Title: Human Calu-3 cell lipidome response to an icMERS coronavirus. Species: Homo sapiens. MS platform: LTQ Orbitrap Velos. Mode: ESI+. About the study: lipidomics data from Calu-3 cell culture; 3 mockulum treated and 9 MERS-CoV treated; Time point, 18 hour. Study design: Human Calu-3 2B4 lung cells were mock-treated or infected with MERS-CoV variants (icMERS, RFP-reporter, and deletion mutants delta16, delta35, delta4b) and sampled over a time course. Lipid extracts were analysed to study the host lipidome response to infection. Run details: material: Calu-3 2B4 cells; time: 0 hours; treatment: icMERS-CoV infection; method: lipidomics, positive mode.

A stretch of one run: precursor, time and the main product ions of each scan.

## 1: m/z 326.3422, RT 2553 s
over 50%:
250.9566	308.2946
10 to 50%:
309.2870	267.1916	127.0503	85.1001	280.2175	290.2620	282.2024	172.1576
up to 10%:
242.0601	183.2189	174.0661	318.0978

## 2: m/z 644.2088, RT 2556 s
over 50%:
626.7653	373.2108	627.5852	559.1431	595.2817	609.3615
10 to 50%:
357.1017	635.8851	447.1783	584.5692	625.9383	355.1729	585.4024	594.4249

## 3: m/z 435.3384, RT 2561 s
over 50%:
417.3137	291.1641	290.0729	276.1165	127.9988	277.1086
10 to 50%:
127.0408	377.3830	141.1093	85.0840	142.1691	322.9801	275.2501	375.2268

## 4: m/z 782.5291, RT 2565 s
over 50%:
184.0737
10 to 50%:
146.9820	599.5012	577.5164
up to 10%:
723.4956	430.0688	177.0193	148.9455	731.1829	606.2218	267.1157	660.7958	207.9829	594.8200

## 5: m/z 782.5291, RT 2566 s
over 50%:
723.5968
10 to 50%:
764.7432	641.6961	599.6120	597.6552	184.0389
up to 10%:
722.7867	724.5687	746.6365	516.3246	564.4967	500.4407	304.2707	506.9323

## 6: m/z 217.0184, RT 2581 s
over 50%:
199.0977	173.0903	155.0361
10 to 50%:
157.0964	199.9706	175.0373	129.0597
up to 10%:
121.0089	161.0254	111.0701	83.0859	173.7840	157.9292	197.0513

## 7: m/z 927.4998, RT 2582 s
over 50%:
286.9812
10 to 50%:
663.6027	842.6821
up to 10%:
671.3887	909.8771	664.6454	824.6301	288.0087	765.6826

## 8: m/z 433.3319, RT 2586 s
over 50%:
275.0851	289.1306	141.0159	127.0012
10 to 50%:
85.0459	293.1166	307.1499	148.9258	99.0191
up to 10%:
320.8906	415.5075	195.1039	322.9360	273.8426

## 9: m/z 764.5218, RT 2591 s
over 50%:
623.5812	746.7023
10 to 50%:
401.3248	375.3214	541.4614	390.3309	524.4973	339.3785	666.7083
up to 10%:
184.0324	472.4377	267.2204	444.4396	364.3576

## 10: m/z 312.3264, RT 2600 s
over 50%:
312.3267
up to 10%:
253.8910

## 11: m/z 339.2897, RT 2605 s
over 50%:
265.1961	247.1624	321.2355
10 to 50%:
322.2910	95.0808	149.1087	135.0824	121.0285	109.0606	163.0858	97.1135	81.1172	92.9892	304.3429

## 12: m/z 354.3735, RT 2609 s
over 50%:
102.9784	175.1309	336.3679
10 to 50%:
337.2392	312.3085	286.3380	269.9695	339.2532
up to 10%:
267.1141	197.1669	296.2953	292.0425	319.3945	269.1437

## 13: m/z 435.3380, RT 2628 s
over 50%:
417.4013	291.1683	275.9500
10 to 50%:
277.1035	141.0839	290.1685	289.2574	377.3694	128.0528	127.0415	322.9645	149.0550	324.9178	85.1176

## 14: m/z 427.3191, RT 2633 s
over 50%:
427.3205
10 to 50%:
217.1227	111.0441	409.3485	101.0595	129.0545
up to 10%:
185.1172	151.8858	330.0981	101.9510	96.0609	345.1757	131.8477	177.8726

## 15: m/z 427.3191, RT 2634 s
over 50%:
269.2062	409.4123
10 to 50%:
287.2365	315.3150	128.9988	217.1313	185.1138	297.2429
up to 10%:
259.3025	353.3173	371.4164	410.4608	365.4328	239.1424

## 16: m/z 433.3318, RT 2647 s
over 50%:
275.1070	289.1124	141.0730
10 to 50%:
127.0288	148.9675	85.0365	293.1335	99.0354	307.1571
up to 10%:
415.3436	320.9682	322.9808	273.7711

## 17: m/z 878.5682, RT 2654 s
over 50%:
286.9391
10 to 50%:
599.6183	860.8314	819.7537	791.5865	802.9047
up to 10%:
818.6588	597.5291	625.2991	622.7304	758.4686	513.2686	600.7081	872.4658

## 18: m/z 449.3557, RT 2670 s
over 50%:
309.1556	308.2048	141.0483	431.4628	142.0178
10 to 50%:
290.1318	291.2088	85.0077	307.2982	99.1108	289.3148	86.0878	142.9564
up to 10%:
100.1078

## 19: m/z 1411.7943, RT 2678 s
over 50%:
1265.7756
10 to 50%:
1266.8198	696.2897	900.7529	1249.8585
up to 10%:
1046.6854	550.2892	901.6200	738.7035

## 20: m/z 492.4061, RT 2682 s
over 50%:
448.4108
10 to 50%:
447.4725	475.4584
up to 10%:
476.4318

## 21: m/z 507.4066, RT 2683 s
over 50%:
489.4701
10 to 50%:
490.5178	447.4839	471.5135	409.4459	253.1538
up to 10%:
463.4983	417.3288	498.5481	461.5322	448.4777	451.4437	491.5485	419.2755

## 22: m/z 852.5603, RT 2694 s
over 50%:
834.7881	184.0823	406.4344	765.5227
10 to 50%:
818.7496	653.8651	793.8561	816.7476	469.4650	809.6808	834.0908	287.1834
up to 10%:
792.5392	674.5538

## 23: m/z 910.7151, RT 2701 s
over 50%:
650.6117	648.6571
10 to 50%:
649.6721	283.0567	647.5954	904.8764	651.7141	285.1425	626.6472	712.1017	284.0739
up to 10%:
875.7098	893.7933	892.5283

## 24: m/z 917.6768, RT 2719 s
over 50%:
470.3140	471.3400
10 to 50%:
469.3387

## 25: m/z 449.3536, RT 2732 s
over 50%:
149.0238	150.0272
10 to 50%:
151.0289	123.1177
up to 10%:
109.1006	292.2025	447.2878	158.0659	259.8136	249.2072	367.1460	115.1387

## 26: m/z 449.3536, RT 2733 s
over 50%:
141.0561	290.1508	291.1313	142.0673	309.2035
10 to 50%:
308.1896	85.0376	289.0794	99.0506	86.0124	143.0744	100.0575	431.4834	307.1917

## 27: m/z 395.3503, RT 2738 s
over 50%:
377.3842
10 to 50%:
359.4147	191.1657	378.3752
up to 10%:
149.1695	349.3575	135.1747	151.1042	167.0585	95.0543	123.0849	153.1172	233.2522	337.2624

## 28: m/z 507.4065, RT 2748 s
over 50%:
489.4946
10 to 50%:
490.5267	447.4283	448.3497	225.0907
up to 10%:
419.5143	409.4029	253.1440	471.5045	422.1930	477.4070	445.4513	295.2187	459.3831

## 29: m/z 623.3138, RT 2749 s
over 50%:
606.3308	267.1651
10 to 50%:
321.9751	605.7135
up to 10%:
567.2745	604.3182	249.3141

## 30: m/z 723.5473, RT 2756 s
over 50%:
540.4767
10 to 50%:
664.4691	146.9823
up to 10%:
723.5449	500.4836	518.4947

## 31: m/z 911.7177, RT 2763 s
over 50%:
651.6645
10 to 50%:
826.6884	867.6562
up to 10%:
652.5378	791.5636	651.0492	339.2610	825.4457	827.5261	295.2339	285.2186	894.8552	875.6115	283.0211

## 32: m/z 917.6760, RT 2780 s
over 50%:
470.3730	469.4036	471.3741
up to 10%:
471.9890

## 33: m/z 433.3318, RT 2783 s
over 50%:
275.1149	289.1555	141.1338	126.9919	149.0037
10 to 50%:
415.3573	85.0236	320.9172	293.1774	307.1385	99.0959	322.9543
up to 10%:
416.3996	274.3304

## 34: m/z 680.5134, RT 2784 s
over 50%:
184.0738
10 to 50%:
185.0773	186.0780
up to 10%:
125.0000

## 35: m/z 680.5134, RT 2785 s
over 50%:
184.0206	340.4211
10 to 50%:
185.0130	186.0153
up to 10%:
662.7231	663.6525	621.5366

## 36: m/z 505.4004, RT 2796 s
over 50%:
487.4018
10 to 50%:
377.4214	369.1825	488.4528	447.4790	395.3808	345.2942
up to 10%:
477.4916	492.0137	375.3352	497.4917	385.3149	445.4833	469.4241

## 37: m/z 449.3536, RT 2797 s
over 50%:
149.0238	150.0272
10 to 50%:
151.0291
up to 10%:
407.4237	407.7606	287.0697	199.1441	205.1066	319.1227	277.0085	443.7244	153.9453

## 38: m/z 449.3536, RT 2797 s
over 50%:
291.1333	290.1414	141.0333	142.0450
10 to 50%:
289.2124	309.1846	85.0623	308.1889	99.0367	143.0384	100.0546	86.0547
up to 10%:
431.4990	307.2022

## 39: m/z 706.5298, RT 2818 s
over 50%:
184.0738
10 to 50%:
185.0774	186.0782
up to 10%:
124.9999

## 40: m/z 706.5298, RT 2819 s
over 50%:
183.9983
10 to 50%:
184.9619	185.9889

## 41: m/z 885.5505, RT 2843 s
over 50%:
283.0191	341.3042	625.5182	341.2466
10 to 50%:
184.0744	285.2207	603.5245	617.4584	284.0222	285.0251	527.5097	150.1046	387.2542	153.8173

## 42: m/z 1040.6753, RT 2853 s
over 50%:
1022.6639
10 to 50%:
536.5352	860.7001
up to 10%:
698.8548	878.8275	709.7623	554.5493	769.7206	955.3889	1004.6304	439.0033	920.5763	1007.8937	932.0622

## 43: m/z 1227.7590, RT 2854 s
over 50%:
971.6370	1082.6971	1210.0657	539.5994
10 to 50%:
943.7522	933.0624	891.0794	690.2801	904.0041	1016.7730	914.7410
up to 10%:
861.9182	1113.1825

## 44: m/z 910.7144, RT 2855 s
over 50%:
283.0196
10 to 50%:
284.0229	265.0098
up to 10%:
628.5490	184.0738	370.2070	644.7986	343.1958	558.8851	804.6101	234.1773	373.0646	309.8127	220.1302

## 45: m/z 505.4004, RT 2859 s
over 50%:
487.4111
10 to 50%:
497.2112	489.0197	407.3029	469.4946
up to 10%:
447.4190	215.0851	460.5408	488.2115	375.3233	443.4962	401.2501	171.1728	319.2187

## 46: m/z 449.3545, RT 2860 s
over 50%:
290.1729	291.1389	141.0525	142.0637	308.1534	309.1828
10 to 50%:
148.9488	289.1845	149.9309	85.0605	99.0407	431.3889	307.1818	143.0791

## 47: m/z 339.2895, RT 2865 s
over 50%:
265.2597	247.2265
10 to 50%:
135.0237	121.0499	95.1110	149.0385	81.0492	109.0480	97.0709	163.1169	111.1052	151.1029	83.0617
up to 10%:
123.0202

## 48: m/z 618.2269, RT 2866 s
over 50%:
600.5760	599.6247
10 to 50%:
601.4973	556.5937	561.6642	330.3098	609.5627	450.1655	565.9188
up to 10%:
424.3034	333.3458	582.7480	281.3123	526.2953

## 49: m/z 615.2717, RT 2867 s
over 50%:
598.2222	327.2977	328.3322
10 to 50%:
239.2771	342.1400	597.2668	329.3075
up to 10%:
240.2889	241.2650	340.0066	341.0708	596.0192	269.2464	270.2380

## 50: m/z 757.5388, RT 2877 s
over 50%:
184.0738
10 to 50%:
339.2897	155.0108	185.0773	186.0782
up to 10%:
95.0857	265.2522	247.2432	124.9997	147.8388	485.7893	97.1030	270.0304	628.5610

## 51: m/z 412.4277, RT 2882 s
over 50%:
301.1412
10 to 50%:
300.3261	189.0167	394.4067	171.0059
up to 10%:
154.9811	382.4125	225.9419	270.0161	317.1175	93.9538	198.9327	122.8602	270.2231

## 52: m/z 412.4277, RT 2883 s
over 50%:
394.3742	301.1969	395.3353
10 to 50%:
377.4365	342.2911	281.1175
up to 10%:
354.2321	338.4100	109.0625	122.9992	347.3632	215.1066	359.3510	282.3473

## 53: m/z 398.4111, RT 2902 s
over 50%:
299.1411
10 to 50%:
381.4529	370.4311	354.3498	363.3557	339.1641	199.0388
up to 10%:
228.0160	325.3246	356.3915	241.0270	267.1167	193.1588	231.1958

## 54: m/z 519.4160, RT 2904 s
over 50%:
501.5009
10 to 50%:
502.5306	263.2473	459.3359
up to 10%:
455.1510	489.6771	461.5110	404.6884	341.1117	387.2540	323.2870	363.4357	460.5034	251.2380

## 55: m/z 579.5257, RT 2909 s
over 50%:
266.2508	265.2302	239.2198
10 to 50%:
322.3031	240.2046	504.5717	321.2706	248.2488	247.2431	267.2157	323.3712	137.0768
up to 10%:
151.0387	165.1640

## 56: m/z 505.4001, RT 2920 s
over 50%:
487.5338
10 to 50%:
488.4150	449.3933	447.5138	448.5031	497.0192	421.3022	464.5304	486.7522
up to 10%:
251.1658	463.4412	375.6682	469.4893	496.3361

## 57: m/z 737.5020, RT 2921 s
over 50%:
184.0737
10 to 50%:
185.0773
up to 10%:
186.0780	737.5074	108.8910	234.2750	620.0816	686.3958	683.8993	225.2068	619.2442	512.8069	123.8669	189.1522

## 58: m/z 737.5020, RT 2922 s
over 50%:
596.5994
10 to 50%:
184.0210	679.7012	678.5656	719.0667	677.5285	639.5594	719.7324
up to 10%:
311.3243	591.6603	552.7295	531.5156	186.0473	469.4913

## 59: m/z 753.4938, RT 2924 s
over 50%:
146.9821
10 to 50%:
570.4585	184.0739	548.4764	569.4553	547.4730
up to 10%:
694.4516	147.9858	693.4501	185.0773	465.2360	439.2253	95.0855

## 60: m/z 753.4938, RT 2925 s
over 50%:
694.5139
10 to 50%:
693.6321	570.4785
up to 10%:
569.5078

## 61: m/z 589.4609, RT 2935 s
over 50%:
313.3106	571.6148	531.4808
10 to 50%:
572.6245	259.2199	529.6813	501.5847
up to 10%:
533.6001	465.5230	543.8624	477.5661	515.6243	535.5193	163.1940

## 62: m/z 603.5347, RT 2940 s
over 50%:
603.5422	265.1866
10 to 50%:
321.3181	529.4962	247.1785
up to 10%:
585.6041	135.0222	148.9713	586.4955	342.2892	163.1106	165.0283	151.0359	547.5618

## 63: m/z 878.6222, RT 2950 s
over 50%:
860.7315
10 to 50%:
536.5898	819.7175
up to 10%:
554.5762	861.6177	183.9911	579.5678	575.7855	698.7367	820.7443	623.1155	803.7805	298.9293

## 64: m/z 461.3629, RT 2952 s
over 50%:
303.0989	289.0905	155.0554	141.0513
10 to 50%:
99.0554	307.1260	85.0521	321.1802	148.9341
up to 10%:
113.0931	83.0343	443.4432

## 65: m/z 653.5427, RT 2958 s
over 50%:
342.3049	343.3202	341.3237
10 to 50%:
371.3872	183.0664	635.7118	171.0511	211.1476	203.1780	159.1161	339.3281	145.0521	157.0214	215.1233

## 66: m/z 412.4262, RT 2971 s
over 50%:
394.4204
10 to 50%:
395.4406	301.1468
up to 10%:
300.3000	338.2930	352.1036	282.3332	354.3086

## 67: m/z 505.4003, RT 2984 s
over 50%:
487.4174
10 to 50%:
488.4019	496.9194	469.4555	445.4798
up to 10%:
447.4308	459.4927	448.4063	494.4360	266.2008	497.5540	367.2569	333.3534	273.1869

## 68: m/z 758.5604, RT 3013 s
over 50%:
183.9659
10 to 50%:
184.9466	185.9617
up to 10%:
604.6456	339.8820	699.5774	503.1955	281.0902

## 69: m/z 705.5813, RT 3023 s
over 50%:
184.0737
10 to 50%:
185.0773	186.0780
up to 10%:
124.9999

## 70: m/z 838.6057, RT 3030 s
over 50%:
653.6050
10 to 50%:
627.6528	652.7388	651.6028
up to 10%:
697.6569	780.6758

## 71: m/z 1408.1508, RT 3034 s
over 50%:
704.6616	703.6849	887.7172	886.7971
10 to 50%:
705.6522	888.6892
up to 10%:
886.1243	718.6848	717.6853	686.6547	685.6718	367.1372

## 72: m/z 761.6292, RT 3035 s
over 50%:
184.0738	577.5200
10 to 50%:
185.0776
up to 10%:
95.0855	186.0785	121.1015	97.1012	265.2550	123.1172	109.1014	237.2195	124.9994	341.3067	326.2681

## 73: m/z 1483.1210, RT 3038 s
over 50%:
963.5919	780.6257	703.5992
up to 10%:
794.6532	717.6958	886.8438	779.6935	685.6821

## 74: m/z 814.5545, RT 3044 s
over 50%:
629.5738
10 to 50%:
628.6049	627.5627
up to 10%:
756.5753	603.6310

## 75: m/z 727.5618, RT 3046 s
over 50%:
544.4978
10 to 50%:
543.4953	668.4907	146.9820	542.4919
up to 10%:
667.4870	504.5047	522.5168	147.9856

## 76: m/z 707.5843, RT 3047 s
over 50%:
184.0739
10 to 50%:
185.0773	186.0781
up to 10%:
187.0817	124.9999

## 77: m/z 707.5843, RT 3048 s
over 50%:
183.9951
10 to 50%:
185.0135	186.0303	689.7270	187.0755
up to 10%:
188.0288	583.6074	687.7237	648.5975

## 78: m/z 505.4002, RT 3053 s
over 50%:
487.5143	488.5773
10 to 50%:
432.4780	497.1840	447.4814	469.5274	460.5652
up to 10%:
263.2629	197.1392	471.9167	459.5566	428.3477	109.0954	470.4472

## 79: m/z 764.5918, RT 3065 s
over 50%:
623.5782	706.6259
10 to 50%:
579.5975	184.0084	666.4871
up to 10%:
578.6032	577.6032

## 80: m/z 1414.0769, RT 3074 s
over 50%:
707.5547	706.6841
10 to 50%:
708.5023	721.6074	720.6328
up to 10%:
890.6603	889.6439	1354.0236	722.5986

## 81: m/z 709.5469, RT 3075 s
over 50%:
184.0738
10 to 50%:
185.0773	186.0780
up to 10%:
125.0000

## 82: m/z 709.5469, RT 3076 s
over 50%:
184.0288
10 to 50%:
185.0057	186.0125
up to 10%:
187.0009

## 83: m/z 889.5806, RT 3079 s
over 50%:
184.0737
10 to 50%:
289.2528	629.5502
up to 10%:
341.3081	345.2791	271.2425	317.0644	706.5486	243.0258	172.9253	535.2091	452.5266	658.1115	410.7442

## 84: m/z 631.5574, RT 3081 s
over 50%:
346.2885	345.2840
10 to 50%:
290.2350	347.2785	289.2288	267.2992	556.6769	163.0574	271.2611	342.3185	272.3111	189.1032	175.0684	145.0565

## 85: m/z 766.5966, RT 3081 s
over 50%:
184.0737
10 to 50%:
583.4710	146.9821	707.4636	625.5126	561.4875
up to 10%:
185.0773	668.4614	186.0781	338.2765

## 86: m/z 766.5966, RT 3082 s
over 50%:
707.5748	708.6488
10 to 50%:
625.5977	184.0165	583.5585	668.6613
up to 10%:
624.7176	749.7175	748.7167	623.6876	375.3101	185.0833

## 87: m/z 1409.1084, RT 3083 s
over 50%:
889.5991	706.5703	703.6016
10 to 50%:
890.6516	707.5680	704.6290
up to 10%:
720.6675	721.6974	717.5669	809.6752

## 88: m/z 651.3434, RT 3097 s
over 50%:
634.2705	295.2659
10 to 50%:
322.0143
up to 10%:
277.2689	632.7209	341.4077

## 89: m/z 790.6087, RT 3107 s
over 50%:
732.6690
10 to 50%:
605.6741	649.6467	184.0230
up to 10%:
731.9998	604.6580	772.7075	603.6552	692.5485	733.3005

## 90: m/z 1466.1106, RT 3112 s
over 50%:
733.6401	732.6886
10 to 50%:
734.6461	747.6561	746.6620
up to 10%:
748.6599	916.7465	1407.1797	915.7079	732.0652	917.8021	1406.2842

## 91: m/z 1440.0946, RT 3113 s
over 50%:
733.6473	732.6692	707.6395	706.6420
10 to 50%:
734.6204	747.6658	708.6417	721.6547	746.6575	720.6693
up to 10%:
1380.1815	916.7655	890.7406	889.6754
